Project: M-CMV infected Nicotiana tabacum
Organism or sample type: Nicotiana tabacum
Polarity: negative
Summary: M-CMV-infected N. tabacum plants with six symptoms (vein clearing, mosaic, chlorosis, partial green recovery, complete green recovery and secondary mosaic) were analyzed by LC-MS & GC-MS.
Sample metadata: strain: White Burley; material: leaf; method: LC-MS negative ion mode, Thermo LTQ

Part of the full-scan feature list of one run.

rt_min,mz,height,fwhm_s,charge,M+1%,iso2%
3.52,347.1,7.2e2,14,-,-,-
3.52,648.2,7.0e2,10,-,-,-
3.53,684.4,4.0e3,2,1,40,-
3.53,484.1,1.5e3,3,-,-,-
3.53,536.4,7.3e2,9,-,-,-
3.54,96.2,1.1e3,12,-,-,-
3.54,258.4,9.8e2,4,-,-,-
3.54,235.1,9.2e2,13,-,-,-
3.54,505.3,8.4e2,10,-,-,-
3.55,144.2,5.0e3,4,-,-,-
3.55,365.2,1.2e3,3,-,-,-
3.55,317.6,8.5e2,4,-,-,-
3.55,224.3,7.6e2,7,-,-,-
3.55,321.1,2.6e3,2,-,-,-
3.55,442.3,2.5e3,2,-,-,-
3.55,154.1,2.3e3,2,-,-,-
3.55,383.0,2.1e3,2,-,-,-
3.55,328.3,1.8e3,2,-,-,-
3.55,449.3,1.3e3,2,-,-,-
3.55,404.7,1.3e3,3,-,-,-
3.55,509.4,9.9e2,2,-,-,-
3.55,427.4,8.5e2,7,-,-,-
3.55,884.5,7.3e2,2,1,79,-
3.55,289.0,6.9e2,6,-,-,-
3.55,337.2,6.9e2,2,-,-,-
3.56,515.4,1.3e3,3,-,-,-
3.56,356.5,9.5e2,16,-,-,-
3.56,461.2,9.4e2,3,-,-,-
3.56,259.0,8.6e2,7,-,-,-
3.56,604.4,8.4e2,3,-,-,-
3.56,378.1,7.7e2,3,-,-,-
3.56,192.1,7.1e2,8,-,-,-
3.57,263.1,2.0e3,2,-,-,-
3.57,314.3,1.6e3,3,-,-,-
3.57,429.4,1.2e3,3,-,-,-
3.57,334.5,1.0e3,13,-,-,-
3.57,473.4,9.8e2,3,-,-,-
3.57,454.4,8.9e2,7,-,-,-
3.58,250.3,1.6e3,5,-,-,-
3.58,273.0,9.6e2,5,-,-,-
3.58,350.3,6.7e2,10,-,-,-
3.59,241.1,3.2e3,4,-,-,-
3.59,731.1,1.9e3,3,-,-,-
3.59,384.1,7.3e2,6,-,-,-
3.59,559.3,6.5e2,13,-,-,-
3.59,573.4,4.0e3,2,1,32,-
3.59,518.9,3.2e3,2,-,-,-
3.59,286.4,3.1e3,3,-,-,-
3.59,355.2,1.4e3,5,-,-,-
3.59,623.4,1.4e3,2,1,56,-
3.59,584.9,1.2e3,2,-,-,-
3.59,238.4,1.0e3,9,-,-,-
3.59,465.3,7.7e2,4,-,-,-
3.59,369.2,6.9e2,9,-,-,-
3.60,215.1,5.9e3,2,-,-,-
3.60,189.1,4.7e3,2,-,-,-
3.60,341.2,4.0e3,2,-,-,-
3.60,111.2,3.3e3,10,-,-,-
3.60,507.4,1.9e3,3,1,50,-
3.60,490.4,1.6e3,3,-,-,-
3.60,415.3,1.3e3,2,-,-,-
3.60,615.3,8.9e2,5,-,-,-
3.60,416.5,8.4e2,5,-,-,-
3.61,178.2,1.8e3,9,-,-,-
3.61,535.3,1.1e3,9,-,-,-
3.61,852.4,1.1e3,5,-,-,-
3.61,493.3,1.0e3,8,-,-,-
3.61,418.6,8.5e2,4,-,-,-
3.61,206.3,8.1e2,19,-,-,-
3.61,630.3,8.0e2,2,-,-,-
3.61,266.4,7.4e2,4,-,-,-
3.61,321.3,6.8e2,6,-,-,-
3.62,835.4,6.0e3,2,1,49,-
3.62,983.4,5.1e3,4,1,45,19
3.62,239.0,3.5e3,4,-,-,-
3.62,608.5,2.9e3,2,1,46,21
3.62,461.4,2.1e3,3,-,-,-
3.62,373.2,1.9e3,2,1,38,-
3.62,301.3,1.2e3,3,-,-,-
3.62,272.7,1.1e3,5,-,-,-
3.62,616.3,6.7e2,6,-,-,-
3.62,575.2,6.6e2,5,-,-,-
3.62,857.4,6.5e2,4,-,-,-
3.63,254.5,2.6e3,40,-,-,-
3.63,236.9,1.3e3,6,-,-,-
3.63,939.3,9.1e2,3,1,51,-
3.63,632.6,7.2e2,5,-,-,-
3.63,811.5,1.0e3,1,-,-,-
3.63,335.1,7.5e2,3,-,-,-
3.64,789.3,4.6e3,2,1,48,12
3.64,491.4,1.7e3,2,-,-,-
3.64,657.4,1.2e3,2,1,57,-
3.64,331.1,1.2e3,2,-,-,-
3.64,393.3,1.1e3,2,-,-,-
3.64,354.3,1.0e3,6,-,-,-
3.64,394.4,9.3e2,2,-,-,-
3.64,429.2,7.9e2,4,-,-,-
3.65,228.3,5.2e3,2,-,-,-
3.65,413.3,4.3e3,2,1,29,-
3.65,456.6,2.2e3,3,1,24,-
3.65,371.3,1.8e3,4,-,-,-
3.65,851.5,1.7e3,2,-,-,-
3.65,514.4,8.4e2,3,-,-,-
3.65,372.3,7.6e2,7,-,-,-
3.65,513.0,7.4e2,2,-,-,-
3.65,544.5,6.9e2,5,-,-,-
3.66,493.8,3.0e3,3,-,-,-
3.66,341.3,2.7e3,4,-,-,-
3.66,453.4,2.1e3,2,-,-,-
3.66,601.1,1.7e3,2,-,-,-
3.66,379.3,1.2e3,2,-,-,-
3.66,515.1,1.1e3,2,-,-,-
3.66,194.1,1.1e3,3,-,-,-
3.66,411.0,9.3e2,8,-,-,-
3.67,494.3,2.5e3,3,-,-,-
3.67,859.1,1.7e3,4,-,-,-
3.67,926.4,1.1e3,3,1,66,-
3.67,864.9,9.0e2,7,-,-,-
3.68,444.4,5.9e3,2,1,27,-
3.68,842.6,3.8e3,2,-,-,-
3.68,895.4,3.5e3,2,1,49,-
3.68,856.9,2.8e3,2,-,-,-
3.68,471.3,2.8e3,2,1,25,-
3.68,499.3,2.2e3,2,1,44,-
3.68,885.0,2.2e3,2,1,30,21
3.68,858.3,1.8e3,3,-,-,-
3.68,468.3,1.7e3,2,1,35,-
3.68,598.1,1.5e3,4,-,-,-
3.68,865.5,1.4e3,6,-,-,-
3.68,742.5,1.2e3,5,-,-,-
3.68,407.3,1.2e3,3,-,-,-
3.68,826.3,1.0e3,3,-,-,-
3.68,251.2,1.0e3,3,-,-,-
3.68,925.9,8.9e2,4,-,-,-
3.68,943.4,6.6e2,4,-,-,-
3.68,706.6,1.0e3,2,-,-,-
3.68,854.4,9.9e2,4,-,-,-
3.68,258.6,9.3e2,1,-,-,-
3.68,600.3,8.1e2,6,-,-,-
3.68,986.4,7.2e2,5,-,-,-
3.69,289.2,2.3e3,2,1,22,-
3.69,853.4,1.1e3,5,-,-,-
3.69,376.3,9.4e2,4,-,-,-
3.69,904.6,9.3e2,6,-,-,-
3.70,446.4,3.2e3,2,1,34,-
3.70,837.4,2.9e3,3,1,46,-
3.70,720.4,2.8e3,2,1,48,23
3.70,851.3,1.9e3,2,-,-,-
3.70,603.1,1.8e3,2,1,53,-
3.70,350.4,1.0e3,8,-,-,-
3.71,221.1,4.8e3,3,-,-,-
3.71,507.4,1.2e3,2,-,-,-
3.71,420.4,1.2e3,3,-,-,-
3.71,349.3,1.1e3,3,-,-,-
3.71,859.4,8.8e2,2,-,-,-
3.71,486.3,7.3e2,4,-,-,-
3.71,421.3,7.3e2,2,-,-,-
3.71,867.4,7.0e2,7,-,-,-
3.71,947.7,6.9e2,6,-,-,-
3.72,375.3,2.3e3,3,-,-,-
3.72,450.3,1.1e3,3,-,-,-
3.72,488.4,9.0e2,2,-,-,-
3.72,673.3,7.1e2,5,-,-,-
3.72,378.4,7.0e2,9,-,-,-
3.72,463.2,4.6e3,3,1,19,-
3.72,481.3,1.9e3,3,1,41,-
3.72,884.4,1.5e3,2,1,60,-
3.72,212.2,1.0e3,4,-,-,-
3.73,819.4,3.3e3,3,-,-,-
3.73,317.3,1.0e3,8,-,-,-
3.74,509.4,2.6e3,2,1,35,-
3.74,267.0,1.5e3,6,-,-,-
3.74,338.6,8.5e2,6,-,-,-
3.74,513.4,6.9e2,6,-,-,-
3.75,280.5,1.1e3,17,-,-,-
3.75,312.5,8.4e2,8,-,-,-
3.75,759.5,8.0e2,2,-,-,-
3.75,298.3,7.6e2,22,-,-,-
3.75,441.3,7.3e2,4,-,-,-
3.75,459.3,6.9e2,13,-,-,-
3.75,268.2,6.9e2,6,-,-,-
3.76,339.3,2.2e3,2,-,-,-
3.76,405.2,2.0e3,4,1,40,-
3.76,371.2,1.3e3,3,-,-,-
3.76,404.2,7.8e2,4,-,-,-
3.76,309.2,7.7e2,18,-,-,-
3.76,448.6,6.9e2,3,-,-,-
3.76,418.2,6.6e2,9,-,-,-
3.76,316.2,1.5e3,4,-,-,-
3.76,748.9,1.1e3,4,-,-,-
3.76,236.3,9.3e2,10,-,-,-
3.76,312.3,8.7e2,6,-,-,-
3.76,727.4,8.4e2,4,-,-,-
3.76,388.6,8.0e2,3,-,-,-
3.76,368.2,7.4e2,6,-,-,-
3.76,849.6,6.9e2,5,-,-,-
3.77,517.0,5.5e3,3,1,24,-
3.77,253.1,2.8e3,4,-,-,-
3.77,437.2,1.2e3,3,1,39,-
3.77,965.4,1.1e3,3,-,-,-
3.77,516.4,1.0e3,5,-,-,-
3.77,272.4,9.4e2,8,-,-,-
3.77,539.2,9.4e2,5,-,-,-
3.77,353.2,7.9e2,7,-,-,-
3.77,296.6,7.4e2,11,-,-,-
3.77,411.2,6.6e2,13,-,-,-
3.77,419.1,6.6e2,6,-,-,-
3.78,938.2,6.1e3,2,1,64,16
3.78,351.1,3.2e3,2,-,-,-
3.78,321.2,3.0e3,2,1,27,-
3.78,517.4,2.9e3,3,-,-,-
3.78,291.2,2.4e3,2,-,-,-
3.78,704.5,1.6e3,3,-,-,-
3.78,352.0,1.4e3,2,-,-,-
3.78,435.3,9.9e2,3,-,-,-
3.78,307.2,9.1e2,2,-,-,-
3.78,305.3,7.1e2,5,-,-,-
3.78,726.4,7.0e2,4,-,-,-
3.78,757.4,6.7e2,3,-,-,-
3.79,424.2,2.4e3,2,1,30,-
3.79,461.2,1.5e3,4,1,31,-
3.79,292.2,9.2e2,3,-,-,-
3.79,428.4,8.9e2,3,-,-,-
3.79,364.5,7.3e2,6,-,-,-
3.79,627.6,7.0e2,7,1,50,-
3.79,376.4,6.8e2,12,-,-,-
3.80,293.3,5.2e3,2,-,-,-
3.80,349.2,1.9e3,4,-,-,-
3.80,576.5,1.9e3,3,1,58,-
3.80,387.2,1.5e3,3,-,-,-
3.80,195.1,1.4e3,3,-,-,-
3.80,416.4,1.2e3,3,-,-,-
3.80,852.4,1.2e3,2,-,-,-
3.80,533.3,9.1e2,5,-,-,-
3.80,394.6,8.4e2,6,-,-,-
3.80,645.3,6.9e2,4,-,-,-
3.81,444.4,4.4e3,2,1,40,-
3.81,289.1,4.0e3,3,1,22,-
3.81,453.4,1.9e3,3,-,-,-
3.81,809.3,1.7e3,4,1,34,-
3.81,314.3,1.3e3,3,-,-,-
3.81,646.4,1.0e3,2,-,-,-
3.81,96.1,8.0e2,7,-,-,-
3.81,685.2,7.4e2,4,-,-,-
3.81,313.2,3.4e3,2,-,-,-
3.81,399.3,1.3e3,7,1,31,-
3.81,487.4,1.3e3,3,-,-,-
3.81,334.9,1.0e3,7,-,-,-
3.81,841.6,9.7e2,3,-,-,-
3.81,354.2,9.5e2,1,-,-,-
3.81,407.3,9.3e2,6,-,-,-
3.81,502.6,7.8e2,4,-,-,-
3.81,451.3,6.8e2,2,-,-,-
3.82,443.3,2.8e3,2,-,-,-
3.82,475.4,2.1e3,3,1,33,-
3.82,409.1,1.4e3,5,-,-,-
3.82,363.2,1.1e3,8,-,-,-
3.82,456.4,1.1e3,3,-,-,-
3.82,864.6,8.8e2,4,-,-,-
3.83,341.3,5.6e3,3,-,-,-
3.83,439.2,4.8e3,2,1,24,-
3.83,162.1,3.8e3,3,-,-,-
3.83,417.2,3.3e3,3,-,-,-
3.83,878.7,1.9e3,5,1,55,-
3.83,901.0,1.1e3,5,-,-,-
3.83,319.5,9.2e2,10,-,-,-
3.83,408.4,7.3e2,7,-,-,-
3.83,513.1,6.9e2,7,-,-,-
3.83,903.0,6.8e2,3,-,-,-
3.84,441.1,3.8e3,2,1,34,-
3.84,345.3,1.8e3,4,-,-,-
3.84,898.1,1.3e3,4,-,-,-
3.84,918.9,6.6e2,4,-,-,-
3.85,329.4,3.9e3,3,1,32,-
3.85,339.2,3.4e3,2,1,33,-
3.85,362.3,7.9e2,2,-,-,-
3.85,209.1,1.1e3,2,-,-,-
3.85,246.2,7.2e2,15,-,-,-
3.85,414.9,6.8e2,5,-,-,-
3.86,357.1,5.7e3,2,1,23,20
3.86,369.2,4.8e3,2,-,-,-
3.86,424.2,1.4e3,3,-,-,-
3.86,701.4,1.2e3,4,-,-,-
3.86,412.7,1.0e3,2,-,-,-
3.86,391.4,9.0e2,4,-,-,-
3.86,490.6,8.1e2,4,-,-,-
3.86,581.2,7.8e2,3,-,-,-
3.86,636.6,7.7e2,3,-,-,-
3.86,794.2,7.6e2,6,1,65,-
3.87,257.2,2.0e3,2,-,-,-
3.87,350.4,1.4e3,3,-,-,-
3.87,521.2,9.4e2,4,-,-,-
3.87,488.5,9.3e2,4,-,-,-
3.87,702.5,8.8e2,2,-,-,-
3.87,723.2,8.0e2,4,-,-,-
3.87,823.4,7.8e2,5,-,-,-
3.87,379.2,7.8e2,9,-,-,-
3.87,535.4,7.7e2,8,-,-,-
3.87,479.2,7.3e2,6,-,-,-
3.88,429.3,3.9e3,2,1,25,-
3.88,445.4,3.6e3,2,1,34,-
3.88,343.3,2.6e3,2,-,-,-
3.88,453.3,1.5e3,4,-,-,-
3.88,188.1,1.2e3,22,-,-,-
3.88,509.2,8.5e2,3,-,-,-
3.88,385.1,7.7e2,18,-,-,-
3.88,554.5,6.8e2,3,-,-,-
3.88,286.8,6.8e2,3,-,-,-
3.89,821.4,4.2e3,3,-,-,-
3.89,285.3,2.0e3,2,-,-,-
3.89,236.6,1.3e3,10,-,-,-
3.89,519.2,9.6e2,5,-,-,-
3.89,586.5,9.2e2,4,-,-,-
3.89,355.1,8.9e2,4,-,-,-
3.89,452.8,6.6e2,4,-,-,-
3.90,485.3,5.9e3,3,1,32,-
3.90,449.3,4.8e3,2,1,29,-
3.90,827.4,2.6e3,3,1,42,-
3.90,587.0,2.5e3,3,1,40,18
3.90,402.3,1.2e3,5,-,-,-
3.90,871.4,1.0e3,2,1,59,-
3.90,356.4,9.5e2,2,-,-,-
3.90,377.2,9.2e2,6,-,-,-
3.90,403.0,8.6e2,10,-,-,-
3.90,844.5,8.3e2,11,-,-,-
3.90,378.3,8.0e2,6,-,-,-
3.90,312.3,7.9e2,5,-,-,-
3.90,851.5,7.8e2,2,-,-,-
3.90,543.3,7.5e2,4,-,-,-
3.90,344.5,7.0e2,5,-,-,-
3.90,404.4,6.9e2,8,-,-,-
3.91,527.4,1.1e3,5,-,-,-
3.91,401.1,9.4e2,7,-,-,-
3.91,395.4,9.3e2,3,-,-,-
3.91,658.7,9.0e2,4,-,-,-
3.91,570.9,7.8e2,7,-,-,-
3.91,352.8,6.9e2,3,-,-,-
3.91,528.5,6.5e2,15,-,-,-
3.92,659.3,4.8e3,2,1,40,-
3.92,315.2,3.4e3,2,1,28,23
3.92,250.3,1.4e3,3,-,-,-
3.92,590.5,1.0e3,2,-,-,-
3.92,317.6,8.0e2,12,-,-,-
3.92,437.1,7.3e2,7,-,-,-
3.92,568.4,6.8e2,5,-,-,-
3.93,733.3,2.6e3,2,1,48,-
3.93,192.2,9.6e2,22,-,-,-
3.94,277.2,5.8e3,2,1,22,-
3.94,467.2,1.7e3,4,-,-,-
3.94,222.2,1.1e3,6,-,-,-
3.94,384.2,7.7e2,6,-,-,-
3.94,238.3,7.6e2,7,-,-,-
3.94,433.3,6.9e2,9,-,-,-
3.95,178.4,3.8e3,6,-,-,-
3.95,818.2,2.4e3,24,-,-,-
3.95,481.3,1.4e3,7,1,49,-
3.95,419.2,1.1e3,13,-,-,-
3.96,803.3,5.1e3,2,1,41,-
3.96,425.0,4.6e3,2,1,33,17
3.96,201.2,2.4e3,3,-,-,-
3.96,468.5,2.1e3,2,-,-,-
3.96,249.1,1.8e3,4,-,-,-
3.96,424.3,1.3e3,3,-,-,-
3.96,825.5,8.1e2,5,1,43,-
3.96,578.9,7.6e2,3,-,-,-
3.96,534.8,7.1e2,5,-,-,-
3.97,641.4,9.2e2,3,-,-,-
3.97,440.7,9.1e2,6,-,-,-
3.97,661.4,9.0e2,7,-,-,-
3.97,393.1,7.8e2,2,-,-,-
3.98,301.1,2.3e3,2,-,-,-
3.98,631.5,1.2e3,3,-,-,-
3.98,834.9,1.2e3,3,-,-,-
3.98,363.2,9.4e2,7,-,-,-
3.98,612.4,8.0e2,5,-,-,-
3.98,334.1,7.4e2,2,-,-,-
3.98,613.6,7.4e2,7,-,-,-
3.98,396.5,7.2e2,4,-,-,-
3.98,320.8,6.8e2,6,-,-,-
3.99,386.8,9.3e2,7,-,-,-
3.99,286.2,8.5e2,3,-,-,-
3.99,236.2,8.3e2,13,-,-,-
3.99,397.2,7.1e2,19,-,-,-
3.99,521.0,6.8e2,3,-,-,-
3.99,389.2,4.6e3,2,-,-,-
3.99,289.1,3.1e3,4,-,-,-
3.99,327.3,2.8e3,3,-,-,-
3.99,469.3,1.2e3,4,-,-,-
3.99,287.1,9.6e2,9,-,-,-
3.99,258.6,7.5e2,13,-,-,-
3.99,536.6,7.2e2,4,-,-,-
3.99,625.4,6.7e2,5,-,-,-
3.99,354.5,6.7e2,7,-,-,-
4.00,841.4,2.1e3,2,1,49,-
4.00,489.4,1.4e3,4,-,-,-
4.00,863.2,1.4e3,2,-,-,-
4.00,290.3,1.2e3,2,-,-,-
4.00,216.2,6.8e2,3,-,-,-
4.01,805.4,2.9e3,2,-,-,-
4.01,849.4,1.4e3,2,1,55,-
